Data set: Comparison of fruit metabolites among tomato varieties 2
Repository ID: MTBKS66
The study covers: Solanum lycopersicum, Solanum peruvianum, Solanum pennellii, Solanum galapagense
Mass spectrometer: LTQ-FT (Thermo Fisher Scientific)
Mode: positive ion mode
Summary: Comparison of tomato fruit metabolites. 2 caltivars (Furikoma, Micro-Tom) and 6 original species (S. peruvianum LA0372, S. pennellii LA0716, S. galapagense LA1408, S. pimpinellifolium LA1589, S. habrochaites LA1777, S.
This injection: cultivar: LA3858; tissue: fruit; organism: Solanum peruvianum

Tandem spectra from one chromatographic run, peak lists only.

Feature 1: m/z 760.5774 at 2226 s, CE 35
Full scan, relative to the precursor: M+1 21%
575.5045 / 100%
504.6040 / 25%
614.3168 / 19%
742.2150 / 18%
636.3177 / 17%
588.4404 / 17%
479.4033 / 14%
577.4680 / 13%
662.2310 / 12%
738.2361 / 12%

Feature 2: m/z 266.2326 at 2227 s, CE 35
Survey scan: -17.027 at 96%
237.9282 / 100%
201.9660 / 70%
249.1494 / 69%
166.1239 / 11%
174.0406 / 7%
223.1404 / 5%
203.0283 / 5%
138.0631 / 4%
167.1792 / 3%
251.0696 / 3%

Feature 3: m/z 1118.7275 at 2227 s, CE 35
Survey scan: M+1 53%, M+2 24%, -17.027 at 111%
1101.2604 / 100%
935.6875 / 88%
903.2992 / 83%
1080.0376 / 75%
859.3513 / 64%
609.4158 / 59%
892.0859 / 48%
664.4779 / 40%
500.5837 / 20%
878.5088 / 14%

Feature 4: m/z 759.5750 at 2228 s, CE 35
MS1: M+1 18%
502.5088 / 100%
503.2686 / 77%
496.3429 / 48%
575.8287 / 48%
504.1295 / 41%
478.2943 / 38%
737.6237 / 31%
520.0773 / 26%
525.5154 / 24%
574.6426 / 22%

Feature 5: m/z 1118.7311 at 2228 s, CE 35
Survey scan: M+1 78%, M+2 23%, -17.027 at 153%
1099.4327 / 100%
538.3140 / 41%
741.1355 / 20%
743.4992 / 18%
463.2128 / 12%
607.4977 / 9%
903.1997 / 8%
610.6169 / 8%
575.6572 / 4%

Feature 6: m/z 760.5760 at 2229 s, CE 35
504.4666 / 100%
575.5771 / 92%
503.0228 / 57%
743.0496 / 53%
553.4503 / 30%
619.3984 / 27%
507.0877 / 20%
479.2591 / 19%
601.5289 / 18%
497.5900 / 18%

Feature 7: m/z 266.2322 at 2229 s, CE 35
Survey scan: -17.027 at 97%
237.9272 / 100%
202.0802 / 51%
249.1908 / 41%
166.1176 / 12%
167.0428 / 7%
173.9038 / 6%
223.0531 / 6%
239.1471 / 3%
221.2022 / 2%
138.1456 / 2%

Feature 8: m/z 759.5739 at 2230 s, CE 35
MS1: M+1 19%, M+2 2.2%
502.3694 / 100%
503.5128 / 69%
497.2397 / 68%
576.7241 / 44%
467.1871 / 30%
520.1194 / 30%
556.1058 / 29%
574.1213 / 22%
703.3038 / 21%
408.4067 / 21%

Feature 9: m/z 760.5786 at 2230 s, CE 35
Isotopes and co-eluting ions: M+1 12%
575.2706 / 100%
619.4089 / 72%
503.4711 / 43%
504.5081 / 40%
479.3792 / 36%
743.3365 / 34%
729.7834 / 33%
480.1678 / 32%
502.5906 / 30%
577.3878 / 30%

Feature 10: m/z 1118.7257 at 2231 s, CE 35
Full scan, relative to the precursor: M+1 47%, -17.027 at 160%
1103.6482 / 100%
982.3850 / 35%
610.4526 / 20%
824.2898 / 17%
619.3207 / 16%
668.5481 / 16%
1100.2301 / 12%
600.8779 / 12%
505.5730 / 8%

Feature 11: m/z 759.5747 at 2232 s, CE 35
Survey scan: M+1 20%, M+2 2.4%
496.1955 / 100%
502.3337 / 58%
503.3925 / 38%
497.5692 / 32%
587.5623 / 31%
622.4214 / 27%
540.8613 / 24%
716.3766 / 23%
499.8093 / 18%
479.4366 / 13%

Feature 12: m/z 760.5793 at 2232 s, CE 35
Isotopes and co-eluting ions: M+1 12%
497.5466 / 100%
469.3613 / 81%
575.3123 / 74%
547.2400 / 49%
742.1149 / 40%
504.3481 / 39%
434.1554 / 37%
619.7098 / 37%
647.3456 / 32%
363.2036 / 30%

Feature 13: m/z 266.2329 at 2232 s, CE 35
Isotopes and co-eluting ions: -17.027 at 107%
237.9227 / 100%
249.0071 / 69%
202.0699 / 63%
166.0097 / 11%
174.0244 / 7%
167.2080 / 5%
223.0501 / 4%
238.7920 / 3%
195.1780 / 3%
258.2959 / 3%

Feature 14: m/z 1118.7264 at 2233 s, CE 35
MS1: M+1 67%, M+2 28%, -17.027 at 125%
1103.0625 / 100%
485.2154 / 76%
609.3418 / 37%
487.1200 / 27%
1061.4475 / 18%
1060.8115 / 17%
956.3689 / 15%
624.7805 / 12%

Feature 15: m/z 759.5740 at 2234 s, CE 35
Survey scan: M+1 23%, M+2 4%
496.3889 / 100%
502.3019 / 87%
478.4146 / 42%
497.2935 / 32%
479.5403 / 25%
576.2224 / 21%
723.5933 / 17%
629.4102 / 11%
621.2613 / 10%
698.7639 / 8%

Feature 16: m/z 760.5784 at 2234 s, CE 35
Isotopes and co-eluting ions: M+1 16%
575.5344 / 100%
619.5853 / 36%
547.0643 / 23%
742.5935 / 20%
504.1607 / 19%
496.3448 / 19%
741.9663 / 19%
748.7078 / 18%
469.2773 / 16%
504.7647 / 15%

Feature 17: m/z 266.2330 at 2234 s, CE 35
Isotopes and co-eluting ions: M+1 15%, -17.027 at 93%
238.0041 / 100%
202.0969 / 40%
249.2543 / 21%
166.1005 / 11%
173.9711 / 7%
167.1521 / 7%
222.0458 / 6%
202.9977 / 3%
195.0372 / 3%
222.9214 / 3%

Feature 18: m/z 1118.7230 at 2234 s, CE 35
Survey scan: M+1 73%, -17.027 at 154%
741.8481 / 100%
1004.3291 / 31%
610.1536 / 28%
1065.8083 / 10%

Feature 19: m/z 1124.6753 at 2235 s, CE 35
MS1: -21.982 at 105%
1066.6006 / 100%
1065.6001 / 91%
1106.6107 / 24%
1105.6606 / 22%
995.5496 / 7%
994.5764 / 7%
1038.6023 / 4%
1096.6163 / 3%
1095.6292 / 3%
1037.6235 / 3%

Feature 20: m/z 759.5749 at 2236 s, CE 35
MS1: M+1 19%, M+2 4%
502.4786 / 100%
503.4385 / 49%
496.4416 / 46%
497.4156 / 42%
587.5303 / 27%
478.5732 / 21%
739.5121 / 20%
395.3670 / 18%
471.3346 / 18%
521.6326 / 13%

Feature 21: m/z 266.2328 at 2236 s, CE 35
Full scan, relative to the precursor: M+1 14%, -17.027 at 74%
238.0233 / 100%
202.0077 / 63%
249.0237 / 59%
258.0228 / 11%
166.0036 / 10%
174.0428 / 7%
250.9951 / 6%
167.0380 / 5%
138.0777 / 4%
223.2159 / 4%

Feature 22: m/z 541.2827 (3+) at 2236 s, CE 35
736.5338 / 100%
491.3082 / 11%
509.6642 / 8%
525.5519 / 7%
497.8010 / 3%
679.7564 / 2%
737.4966 / 2%
680.4688 / 2%
626.3151 / 2%
498.4144 / 1%

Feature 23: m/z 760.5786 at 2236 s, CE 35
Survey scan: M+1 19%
742.5814 / 100%
575.5841 / 90%
619.0928 / 48%
632.8481 / 48%
577.6768 / 48%
496.3655 / 44%
551.4272 / 43%
517.5359 / 36%
343.1932 / 32%
480.4310 / 31%

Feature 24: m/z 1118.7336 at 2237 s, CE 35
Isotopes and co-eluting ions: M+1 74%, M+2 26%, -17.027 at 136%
796.4628 / 100%
895.4100 / 53%
1003.2235 / 48%
962.6050 / 46%
828.4468 / 37%
612.4863 / 32%
609.3683 / 30%
1101.5093 / 23%
957.0706 / 22%
990.5615 / 15%

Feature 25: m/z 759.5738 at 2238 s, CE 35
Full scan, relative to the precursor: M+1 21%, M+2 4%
478.2756 / 100%
496.3714 / 95%
502.2979 / 78%
479.4254 / 38%
661.4280 / 37%
497.2742 / 33%
503.6621 / 23%
547.5590 / 23%
587.5097 / 22%
575.4992 / 21%

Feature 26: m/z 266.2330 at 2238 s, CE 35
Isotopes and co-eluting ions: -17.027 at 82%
238.1108 / 100%
249.0286 / 59%
202.1208 / 52%
166.2063 / 13%
257.8055 / 12%
174.0588 / 8%
167.1094 / 8%
196.0868 / 6%
222.1917 / 5%
138.1034 / 4%

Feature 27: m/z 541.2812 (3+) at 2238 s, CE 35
736.2878 / 100%
736.9324 / 77%
491.3802 / 18%
509.7397 / 16%
525.6396 / 12%
680.0679 / 9%
497.7702 / 7%
582.9897 / 5%
626.4402 / 3%
482.0491 / 2%

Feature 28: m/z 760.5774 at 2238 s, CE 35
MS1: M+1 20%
479.4543 / 100%
575.4251 / 88%
619.4659 / 35%
504.4189 / 31%
681.3096 / 23%
480.4377 / 22%
521.3910 / 21%
497.4656 / 21%
498.5052 / 20%
742.3831 / 20%

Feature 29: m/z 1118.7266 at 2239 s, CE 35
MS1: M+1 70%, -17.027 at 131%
816.8691 / 100%
592.6071 / 91%
739.7783 / 84%
827.0684 / 80%
980.7223 / 78%
609.3721 / 67%
967.5066 / 56%
544.2625 / 47%
746.4336 / 47%
1082.2532 / 43%

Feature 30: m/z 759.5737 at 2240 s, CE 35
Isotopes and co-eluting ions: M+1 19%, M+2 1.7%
496.3417 / 100%
497.5438 / 90%
478.7554 / 89%
502.4478 / 85%
520.1122 / 64%
503.3450 / 49%
575.3472 / 42%
576.5444 / 21%
421.9555 / 20%
499.0320 / 15%

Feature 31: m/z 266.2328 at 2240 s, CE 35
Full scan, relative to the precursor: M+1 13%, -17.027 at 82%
237.9591 / 100%
202.1099 / 56%
249.1906 / 25%
166.0389 / 10%
167.0460 / 9%
174.1349 / 7%
195.0251 / 5%
223.0747 / 4%
258.1725 / 3%
196.0495 / 3%

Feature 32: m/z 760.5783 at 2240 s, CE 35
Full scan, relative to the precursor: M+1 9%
575.4424 / 100%
742.4987 / 30%
282.2247 / 21%
547.0424 / 14%
504.4329 / 14%
601.5633 / 13%
726.5493 / 13%
576.3851 / 11%
740.7260 / 10%
619.4020 / 9%

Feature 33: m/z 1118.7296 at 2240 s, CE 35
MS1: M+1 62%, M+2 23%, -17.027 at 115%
598.5192 / 100%
579.1302 / 66%
648.7670 / 65%
421.1658 / 33%
892.6906 / 23%
913.2385 / 20%
505.5042 / 19%
974.7518 / 19%
1060.7994 / 18%
666.0897 / 14%

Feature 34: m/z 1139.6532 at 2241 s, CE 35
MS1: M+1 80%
1081.5686 / 100%
1121.5608 / 37%
1010.4355 / 4%
1082.5779 / 3%
1111.6039 / 3%
1122.4355 / 3%
1053.7372 / 2%
914.5615 / 2%

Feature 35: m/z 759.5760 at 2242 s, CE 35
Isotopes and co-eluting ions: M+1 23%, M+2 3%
496.4297 / 100%
502.4282 / 55%
478.3719 / 20%
574.3791 / 16%
428.7847 / 13%
497.2418 / 12%
503.4551 / 11%
586.4726 / 7%
656.1689 / 5%
520.5539 / 5%

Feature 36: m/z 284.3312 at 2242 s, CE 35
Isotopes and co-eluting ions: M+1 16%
240.1111 / 100%
86.1016 / 80%
146.9706 / 65%
246.1864 / 65%
227.2308 / 37%
225.0109 / 35%
152.1635 / 23%
171.8664 / 21%
266.1832 / 20%
132.0922 / 16%

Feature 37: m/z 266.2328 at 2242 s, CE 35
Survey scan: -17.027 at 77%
237.9541 / 100%
249.0535 / 66%
202.0403 / 57%
166.0374 / 13%
174.0210 / 11%
257.3169 / 10%
196.1465 / 9%
167.1543 / 7%
258.2147 / 3%
238.9734 / 2%

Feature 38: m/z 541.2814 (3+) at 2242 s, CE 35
736.6058 / 100%
491.3737 / 11%
525.8658 / 7%
509.6992 / 7%
680.1580 / 5%
497.7861 / 4%
626.2036 / 2%
474.9285 / 1%
456.2538 / 1%
524.7580 / 1%

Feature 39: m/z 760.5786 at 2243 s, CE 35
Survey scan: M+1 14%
575.4456 / 100%
497.4850 / 22%
619.4862 / 22%
710.7249 / 14%
742.0413 / 13%
504.3334 / 13%
479.2438 / 13%
601.4648 / 12%
681.3309 / 12%
742.6603 / 11%

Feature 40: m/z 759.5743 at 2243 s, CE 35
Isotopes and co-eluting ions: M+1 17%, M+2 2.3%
502.2938 / 100%
503.1985 / 56%
479.3468 / 48%
497.4515 / 32%
496.4303 / 27%
478.5292 / 20%
576.2090 / 13%
520.2949 / 10%
660.8680 / 9%
575.2746 / 8%

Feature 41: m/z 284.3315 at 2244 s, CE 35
85.0963 / 100%
147.1672 / 80%
185.0845 / 45%
172.0371 / 41%
241.2367 / 34%
246.0782 / 26%
197.1075 / 24%
248.1930 / 22%
177.0490 / 12%
149.0000 / 12%

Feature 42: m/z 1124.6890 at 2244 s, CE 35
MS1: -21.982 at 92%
1066.5894 / 100%
1065.6016 / 79%
1106.6041 / 23%
1105.6317 / 17%
995.5675 / 8%
994.5813 / 7%
1038.5829 / 3%
1096.6359 / 3%
1095.6589 / 3%
1037.6575 / 3%

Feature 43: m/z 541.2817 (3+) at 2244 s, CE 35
736.5446 / 100%
491.3558 / 13%
509.6630 / 9%
525.7924 / 7%
680.0506 / 5%
497.9463 / 5%
737.4925 / 3%
481.9605 / 3%
582.9475 / 3%
626.3920 / 2%

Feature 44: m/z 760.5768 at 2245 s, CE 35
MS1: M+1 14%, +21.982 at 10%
575.5049 / 100%
619.5086 / 78%
616.1806 / 63%
742.0109 / 58%
504.3606 / 48%
497.3481 / 46%
480.3079 / 30%
728.4888 / 26%
588.6353 / 25%
742.7823 / 25%

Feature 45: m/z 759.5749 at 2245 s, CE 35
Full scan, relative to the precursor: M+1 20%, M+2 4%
502.3875 / 100%
478.2761 / 55%
576.2909 / 45%
496.4204 / 41%
497.4185 / 34%
741.1151 / 33%
631.1294 / 32%
503.4709 / 31%
495.8085 / 25%
479.1637 / 23%

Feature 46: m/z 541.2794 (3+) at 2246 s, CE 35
736.2579 / 100%
736.9094 / 72%
491.3782 / 15%
509.6739 / 14%
679.9566 / 8%
525.8331 / 6%
497.9263 / 5%
626.2740 / 4%
456.2737 / 3%
525.1759 / 3%

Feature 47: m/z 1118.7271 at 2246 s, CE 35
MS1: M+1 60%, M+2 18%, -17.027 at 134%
1053.5881 / 100%
681.1031 / 70%
610.2705 / 49%
679.4764 / 39%
682.5651 / 35%
794.5490 / 33%
837.0533 / 29%
978.2932 / 27%
700.0968 / 26%
1057.7028 / 24%

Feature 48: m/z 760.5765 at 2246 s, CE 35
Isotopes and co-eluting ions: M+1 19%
575.3972 / 100%
619.2536 / 48%
504.3259 / 41%
479.3474 / 30%
596.6378 / 25%
662.4262 / 23%
547.3620 / 21%
613.3542 / 20%
678.7025 / 14%
424.2263 / 11%

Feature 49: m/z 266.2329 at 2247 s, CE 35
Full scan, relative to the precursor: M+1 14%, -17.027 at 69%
237.9703 / 100%
249.0270 / 75%
202.0493 / 57%
166.0411 / 12%
174.1725 / 9%
167.1647 / 7%
257.7822 / 6%
196.2369 / 5%
257.1047 / 4%
174.9934 / 4%

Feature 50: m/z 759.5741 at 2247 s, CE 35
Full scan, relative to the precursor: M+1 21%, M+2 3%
503.4996 / 100%
496.5432 / 98%
497.5455 / 33%
478.3527 / 30%
365.0618 / 28%
576.6271 / 27%
479.2118 / 22%
521.6724 / 20%
574.6497 / 18%
502.2893 / 17%

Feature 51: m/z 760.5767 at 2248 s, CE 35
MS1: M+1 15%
619.4493 / 100%
742.1891 / 98%
575.3996 / 88%
498.5076 / 77%
485.0510 / 37%
679.2678 / 35%
489.9495 / 30%
626.9343 / 29%
724.8060 / 28%
479.2517 / 27%

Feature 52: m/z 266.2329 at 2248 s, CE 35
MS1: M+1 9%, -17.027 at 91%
237.9818 / 100%
249.1032 / 84%
201.9859 / 41%
166.0998 / 10%
173.9826 / 8%
167.1069 / 6%
138.0661 / 4%
223.0178 / 4%
175.0775 / 2%
258.2394 / 2%

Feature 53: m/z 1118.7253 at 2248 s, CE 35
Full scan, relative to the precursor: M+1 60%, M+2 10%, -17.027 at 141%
502.4173 / 100%
551.4266 / 95%
809.0607 / 85%
1015.7358 / 82%
973.1265 / 81%
776.2629 / 80%
682.1469 / 48%
1061.1969 / 44%
998.5349 / 42%
1090.2815 / 26%

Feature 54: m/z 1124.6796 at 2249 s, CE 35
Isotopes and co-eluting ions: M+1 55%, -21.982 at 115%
1066.6013 / 100%
1065.7466 / 55%
1106.5975 / 26%
1105.8232 / 12%
995.5664 / 7%
994.6614 / 4%
1038.6547 / 4%
1096.5614 / 4%
1067.6775 / 3%
864.4949 / 2%

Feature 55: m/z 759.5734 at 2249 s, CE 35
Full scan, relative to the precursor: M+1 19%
503.2480 / 100%
502.4182 / 92%
496.4423 / 70%
576.3742 / 66%
479.2623 / 51%
497.4655 / 46%
478.5108 / 38%
446.4076 / 25%
559.4108 / 25%
469.0731 / 24%

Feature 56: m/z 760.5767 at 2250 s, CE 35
575.5724 / 100%
504.2436 / 59%
742.6254 / 45%
498.2198 / 35%
724.3845 / 26%
480.3593 / 25%
547.3793 / 25%
619.5566 / 19%
577.3545 / 16%
601.1921 / 16%

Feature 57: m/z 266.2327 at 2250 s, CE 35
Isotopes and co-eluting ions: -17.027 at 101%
238.0383 / 100%
202.0233 / 55%
249.1214 / 47%
166.0820 / 8%
174.0324 / 7%
166.9856 / 7%
138.1276 / 5%
202.9928 / 3%
175.0145 / 3%
195.0014 / 2%

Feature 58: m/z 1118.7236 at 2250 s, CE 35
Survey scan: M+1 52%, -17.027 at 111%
807.4700 / 100%
633.3121 / 90%
504.5347 / 66%
989.4526 / 56%
599.3947 / 27%

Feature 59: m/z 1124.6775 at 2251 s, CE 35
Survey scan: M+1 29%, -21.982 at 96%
1066.5938 / 100%
1065.6301 / 87%
1106.6083 / 27%
1105.6306 / 20%
994.6477 / 8%
995.6101 / 7%
1096.6738 / 4%
1038.6157 / 4%
1037.6818 / 3%
1095.5674 / 3%

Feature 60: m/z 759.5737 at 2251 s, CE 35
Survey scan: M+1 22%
502.3382 / 100%
478.2694 / 70%
496.2508 / 39%
538.4929 / 25%
483.4218 / 24%
741.4384 / 21%
574.6910 / 13%
503.3956 / 12%
497.4074 / 12%
479.4655 / 8%
